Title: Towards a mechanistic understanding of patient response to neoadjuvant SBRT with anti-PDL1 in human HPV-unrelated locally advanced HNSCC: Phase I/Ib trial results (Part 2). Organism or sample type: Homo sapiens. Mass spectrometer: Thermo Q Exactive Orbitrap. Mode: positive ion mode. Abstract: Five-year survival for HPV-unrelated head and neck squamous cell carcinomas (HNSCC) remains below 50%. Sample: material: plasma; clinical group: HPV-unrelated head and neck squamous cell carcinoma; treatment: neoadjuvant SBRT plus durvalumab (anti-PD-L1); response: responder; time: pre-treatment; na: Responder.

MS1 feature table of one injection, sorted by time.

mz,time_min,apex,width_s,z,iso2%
104.008,3.80,2.4e5,4,-,-
161.995,3.80,2.2e5,4,-,-
116.517,3.80,2.1e5,3,-,-
162.994,3.80,2.0e5,2,-,-
134.530,3.80,2.0e5,7,-,-
151.950,3.80,2.0e5,5,-,-
180.044,3.80,1.9e5,6,-,-
122.964,3.80,1.9e5,4,-,-
330.876,3.80,1.8e5,3,-,-
336.909,3.80,1.8e5,3,-,-
104.955,3.80,1.7e5,3,-,-
146.989,3.80,1.7e5,3,-,-
813.682,3.80,1.7e5,2,-,-
125.964,3.80,1.6e5,4,-,-
326.880,3.80,1.6e5,3,-,-
288.633,3.80,1.6e5,3,-,-
297.146,3.80,1.5e5,4,-,-
186.000,3.80,1.5e5,4,-,-
123.049,3.80,1.4e5,4,-,-
811.667,3.80,1.4e5,3,-,-
328.878,3.80,1.4e5,4,-,-
482.323,3.80,1.3e5,4,-,-
298.144,3.80,1.2e5,2,-,-
812.613,3.80,1.1e5,2,-,-
141.951,3.80,1.0e5,11,-,-
72.990,3.80,1.0e5,4,-,-
130.035,3.80,1.0e5,2,-,-
148.986,3.80,1.0e5,2,-,-
352.291,3.80,9.9e4,3,-,-
137.964,3.80,9.4e4,4,-,-
106.952,3.80,8.9e4,3,-,-
70.991,3.80,8.8e4,2,-,-
689.559,3.80,8.7e4,2,-,-
195.020,3.81,4.1e5,17,-,-
237.020,3.81,4.1e5,8,-,-
296.146,3.81,4.1e5,3,2,-
225.972,3.81,3.9e5,3,-,-
192.022,3.81,3.7e5,19,-,-
133.993,3.81,3.6e5,8,-,-
132.032,3.81,3.6e5,6,-,-
418.747,3.81,3.5e5,4,2,-
224.987,3.81,3.5e5,8,-,-
182.022,3.81,3.3e5,8,-,-
82.537,3.81,3.1e5,4,-,-
354.932,3.81,2.6e5,3,-,-
118.028,3.81,2.6e5,8,-,-
103.011,3.81,2.0e5,4,-,-
167.986,3.81,1.9e5,7,-,-
189.489,3.81,1.6e5,3,-,-
137.037,3.81,1.5e5,5,-,-
104.030,3.81,1.5e5,3,-,-
184.073,3.81,1.5e5,4,-,-
204.011,3.81,1.4e5,7,-,-
478.329,3.81,1.4e5,3,-,-
153.948,3.81,1.3e5,4,-,-
129.524,3.81,1.3e5,3,-,-
223.014,3.81,1.1e5,6,-,-
312.161,3.81,1.1e5,4,-,-
150.988,3.81,9.9e4,4,-,-
99.531,3.81,9.2e4,3,-,-
729.590,3.81,8.2e4,2,-,-
309.663,3.81,7.4e4,2,-,-
149.953,3.81,3.1e5,12,-,-
188.978,3.81,2.7e5,15,-,-
121.958,3.81,2.0e5,5,-,-
288.640,3.81,1.9e5,2,-,-
184.018,3.81,1.6e5,8,-,-
701.558,3.81,1.5e5,4,-,-
430.748,3.81,1.3e5,4,-,-
114.516,3.81,1.3e5,3,-,-
133.930,3.81,1.1e5,5,-,-
227.969,3.81,1.0e5,2,-,-
214.982,3.81,1.0e5,2,-,-
331.006,3.81,9.9e4,7,-,-
85.067,3.81,8.4e4,8,-,-
105.963,3.81,8.3e4,13,-,-
138.541,3.81,6.5e4,3,-,-
117.028,3.82,4.1e5,4,-,-
420.763,3.82,3.2e5,3,2,-
145.981,3.82,2.8e5,8,-,-
113.518,3.82,2.7e5,2,-,-
343.286,3.82,2.3e5,2,-,-
810.600,3.82,2.2e5,4,-,-
100.957,3.82,2.1e5,12,-,-
96.515,3.82,2.0e5,6,-,-
131.023,3.82,2.0e5,3,-,-
401.763,3.82,1.8e5,3,-,-
81.996,3.82,1.6e5,2,-,-
311.661,3.82,1.4e5,5,-,-
288.134,3.82,1.4e5,2,-,-
142.967,3.82,1.3e5,8,-,-
762.591,3.82,1.2e5,4,-,-
408.257,3.82,1.2e5,4,-,-
92.006,3.82,1.2e5,4,-,-
117.024,3.82,1.2e5,17,-,-
187.984,3.82,1.2e5,14,-,-
297.645,3.82,1.0e5,3,-,-
230.005,3.82,9.8e4,4,-,-
206.008,3.82,9.1e4,3,-,-
314.158,3.82,7.7e4,2,-,-
